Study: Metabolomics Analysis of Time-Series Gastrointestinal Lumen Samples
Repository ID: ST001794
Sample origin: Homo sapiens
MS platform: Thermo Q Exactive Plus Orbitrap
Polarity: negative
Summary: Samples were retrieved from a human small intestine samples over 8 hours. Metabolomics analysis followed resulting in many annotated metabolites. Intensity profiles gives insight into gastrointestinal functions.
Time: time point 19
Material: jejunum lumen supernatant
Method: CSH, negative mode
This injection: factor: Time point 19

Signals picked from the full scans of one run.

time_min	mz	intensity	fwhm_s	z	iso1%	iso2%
5.07	325.1831	3.4e5	3	-	-	-
5.07	297.1518	7.1e4	8	-	-	-
5.07	269.0875	6.4e4	2	-	-	-
5.08	913.5379	3.3e5	4	-	-	-
5.08	923.4960	2.5e5	2	1	80	101
5.08	215.0810	1.3e5	7	-	-	-
5.09	378.2746	3.9e5	7	-	-	-
5.09	419.3182	3.1e5	7	-	-	-
5.09	211.2239	2.4e5	2	-	-	-
5.09	817.5186	2.3e5	5	1	66	-
5.09	287.9933	1.8e5	3	-	-	-
5.09	449.3107	4.9e5	6	-	-	-
5.09	1500.0687	2.9e5	2	-	-	-
5.09	197.0473	1.9e5	7	-	-	-
5.09	749.8912	1.5e5	4	-	-	-
5.09	187.6388	1.3e5	3	-	-	-
5.09	212.9303	8.4e4	3	-	-	-
5.09	159.1011	7.9e4	5	-	-	-
5.09	239.0945	6.8e4	3	-	-	-
5.10	187.3881	3.4e5	4	-	-	-
5.10	143.1061	2.9e5	126	-	-	-
5.10	187.6337	2.8e5	4	-	-	-
5.10	138.0181	7.6e4	31	-	-	-
5.11	316.1029	2.4e5	4	-	-	-
5.11	749.1552	2.0e5	3	-	-	-
5.11	1466.1114	1.7e5	2	1	93	-
5.11	173.1167	7.4e4	7	-	-	-
5.11	433.3336	3.7e5	7	1	24	-
5.11	762.5830	3.6e5	4	1	23	-
5.11	344.1342	2.9e5	6	-	-	-
5.11	212.0958	2.3e5	8	-	-	-
5.11	393.2941	1.9e5	8	-	-	-
5.11	778.6042	1.8e5	4	-	-	-
5.11	215.0086	1.8e5	3	-	-	-
5.11	284.2665	1.8e5	7	-	-	-
5.12	701.5589	2.1e5	5	-	-	-
5.12	230.0477	1.9e5	5	-	-	-
5.12	288.0297	7.4e4	5	-	-	-
5.12	145.0855	7.4e4	5	-	-	-
5.12	403.3052	6.8e4	10	-	-	-
5.13	423.4195	3.0e5	5	-	-	-
5.13	298.1289	2.8e5	6	-	-	-
5.13	843.5821	2.3e5	3	1	35	-
5.13	450.3133	2.0e5	4	-	-	-
5.13	213.0193	1.8e5	9	-	-	-
5.13	157.0854	1.4e5	6	-	-	-
5.13	212.1026	1.3e5	13	-	-	-
5.13	256.0818	8.0e4	9	-	-	-
5.14	171.1012	2.4e5	45	-	-	-
5.14	137.0259	2.0e5	4	-	-	-
5.14	226.0895	1.7e5	3	-	-	-
5.14	465.3237	1.2e5	8	-	-	-
5.14	193.8989	7.6e4	3	-	-	-
5.14	186.1123	7.6e4	6	-	-	-
5.14	172.9521	7.4e4	13	-	-	-
5.14	129.0540	7.2e4	11	-	-	-
5.14	857.5976	5.0e5	4	1	51	-
5.14	184.0420	4.5e5	10	-	-	-
5.14	215.0033	3.6e5	23	-	-	-
5.14	166.0314	3.0e5	5	-	-	-
5.14	173.9560	3.0e5	16	-	-	-
5.14	393.2832	2.2e5	4	-	-	-
5.14	325.1831	2.2e5	3	-	-	-
5.14	439.2819	2.0e5	3	-	-	-
5.15	469.2640	3.8e5	4	1	18	-
5.15	445.3521	3.0e5	4	1	45	-
5.15	508.3474	2.4e5	5	-	-	-
5.15	155.9454	2.4e5	5	-	-	-
5.15	262.0199	2.4e5	4	-	-	-
5.15	232.9781	2.1e5	23	-	-	-
5.15	220.0188	1.8e5	3	-	-	-
5.15	939.6006	1.6e5	4	-	-	-
5.15	409.2430	1.3e5	4	-	-	-
5.15	196.0237	1.2e5	13	-	-	-
5.15	391.3023	8.4e4	9	-	-	-
5.15	925.5853	7.7e4	3	-	-	-
5.15	405.2662	7.2e4	2	-	-	-
5.15	218.9624	6.9e4	5	-	-	-
5.15	154.9494	6.8e4	3	-	-	-
5.16	212.0515	3.0e5	23	-	-	-
5.16	394.2613	2.0e5	3	-	-	-
5.16	213.1357	1.5e5	3	-	-	-
5.17	445.2200	2.7e5	21	1	21	-
5.17	135.0343	2.4e5	22	-	-	-
5.17	156.9419	1.9e5	21	-	-	-
5.17	233.9231	1.8e5	21	-	-	-
5.17	176.9479	3.0e5	53	-	-	-
5.18	129.0905	6.5e4	17	-	-	-
5.19	210.9303	3.9e5	23	-	-	-
5.19	212.9264	2.9e5	7	-	-	-
5.20	234.9197	3.0e5	22	-	-	-
5.20	211.2257	2.1e5	4	-	-	-
5.20	292.9450	1.1e5	3	-	-	-
5.20	215.0810	8.1e4	5	-	-	-
5.21	330.9987	9.9e4	4	-	-	-
5.22	426.9320	1.1e5	4	-	-	-
5.22	118.9679	9.8e4	2	-	-	-
5.22	486.8985	9.4e4	19	-	-	-
5.23	209.0033	1.4e5	7	-	-	-
5.23	366.9923	1.2e5	5	-	-	-
5.23	146.0232	1.1e5	6	-	-	-
5.23	116.0238	9.7e4	3	-	-	-
5.23	287.9104	9.2e4	6	-	-	-
5.23	447.2172	1.4e5	3	-	-	-
5.23	218.0052	1.3e5	8	-	-	-
5.24	215.0812	1.2e5	2	-	-	-
5.25	139.0054	3.4e5	10	-	-	-
5.25	212.0475	2.0e5	4	-	-	-
5.26	423.4194	1.4e5	3	-	-	-
5.26	140.9846	7.7e4	6	-	-	-
5.27	213.0203	1.5e5	7	-	-	-
5.27	146.9644	1.2e5	2	-	-	-
5.28	286.9109	4.4e5	22	-	-	-
5.28	137.0259	1.4e5	11	-	-	-
5.28	242.9843	5.8e4	19	-	-	-
5.28	298.1290	1.6e5	3	-	-	-
5.29	496.8887	9.7e4	6	-	-	-
5.30	121.0279	1.1e5	6	-	-	-
5.30	391.3022	6.4e4	6	-	-	-
5.30	142.0394	5.7e4	11	-	-	-
5.31	387.0250	1.3e5	5	-	-	-
5.32	269.2478	1.2e5	2	-	-	-
5.32	156.9958	6.3e4	7	-	-	-
5.32	265.1467	5.7e4	3	-	-	-
5.32	148.1116	1.4e5	3	-	-	-
5.32	500.9145	5.6e4	8	-	-	-
5.34	212.0992	1.6e5	12	-	-	-
5.34	213.0216	1.3e5	6	-	-	-
5.34	157.0855	1.3e5	3	-	-	-
5.34	276.9418	1.3e5	2	-	-	-
5.34	370.8673	1.1e5	5	-	-	-
5.34	292.8904	2.4e5	21	-	-	-
5.34	116.9708	2.3e5	31	-	-	-
5.34	489.3936	1.3e5	4	-	-	-
5.34	214.0647	1.3e5	3	-	-	-
5.35	558.4641	1.1e5	3	-	-	-
5.36	288.9077	2.7e5	22	-	-	-
5.36	297.9965	1.4e5	6	-	-	-
5.36	366.9923	1.3e5	3	-	-	-
5.36	334.1056	6.1e4	15	-	-	-
5.36	287.9104	6.0e4	10	-	-	-
5.37	212.9263	2.8e5	10	-	-	-
5.37	240.9446	7.0e4	3	-	-	-
5.38	508.3477	1.6e5	5	-	-	-
5.38	364.8880	6.0e4	15	-	-	-
5.38	269.2477	1.3e5	2	-	-	-
5.40	381.3726	6.0e4	5	-	-	-
5.42	171.1376	1.6e5	6	-	-	-
5.42	445.3525	1.4e5	9	-	-	-
5.42	114.9347	9.9e4	2	-	-	-
5.43	449.3111	1.2e5	4	-	-	-
5.43	156.9959	8.8e4	6	-	-	-
5.43	391.3024	6.6e4	6	-	-	-
5.43	212.0516	2.3e5	6	-	-	-
5.43	226.0898	1.0e5	1	-	-	-
5.44	310.9011	1.9e5	22	-	-	-
5.44	146.0232	6.2e4	5	-	-	-
5.45	214.0647	1.2e5	4	-	-	-
5.45	268.9004	1.1e5	4	-	-	-
5.48	210.0585	2.4e5	3	-	-	-
5.48	130.0395	1.2e5	2	-	-	-
5.49	139.0054	3.6e5	5	-	-	-
5.49	1173.7576	2.0e5	4	1	81	-
5.50	396.9291	1.9e5	9	-	-	-
5.50	215.0805	7.0e4	5	-	-	-
5.51	419.3184	2.1e5	5	-	-	-
5.51	300.9112	1.4e5	5	-	-	-
5.51	297.1520	6.1e4	18	-	-	-
5.52	949.8105	2.4e5	1	-	-	-
5.52	537.3973	2.3e5	3	-	-	-
5.52	336.9090	1.7e5	2	-	-	-
5.52	381.3722	1.6e5	3	-	-	-
5.53	516.4040	3.2e5	3	1	51	-
5.53	196.0237	6.4e4	7	-	-	-
5.54	118.3521	4.2e5	4	-	-	-
5.54	118.6002	2.4e5	4	-	-	-
5.54	393.2832	2.3e5	2	-	-	-
5.54	418.9115	2.2e5	4	-	-	-
5.54	1211.7508	1.9e5	4	-	-	-
5.54	127.3437	1.8e5	4	-	-	-
5.54	449.3111	1.8e5	5	-	-	-
5.54	414.8861	1.6e5	3	-	-	-
5.55	211.2252	2.0e5	2	-	-	-
5.56	387.0251	1.9e5	2	-	-	-
5.56	344.1343	7.9e4	17	-	-	-
5.56	213.0200	1.5e5	7	-	-	-
5.56	391.3024	8.0e4	24	-	-	-
5.57	482.8723	5.6e4	5	-	-	-
5.59	393.2939	1.4e5	3	-	-	-
5.60	212.0994	1.8e5	4	-	-	-
5.60	138.0180	9.9e4	5	-	-	-
5.61	240.9445	1.0e5	15	-	-	-
5.61	577.4133	9.8e4	2	-	-	-
5.61	364.8881	5.8e4	2	-	-	-
5.61	446.2220	5.8e4	3	-	-	-
5.62	118.9679	1.0e5	5	-	-	-
5.62	129.0906	5.9e4	10	-	-	-
5.63	201.0241	5.8e4	7	-	-	-
5.64	292.8905	2.5e5	28	-	-	-
5.64	135.0343	2.2e5	10	-	-	-
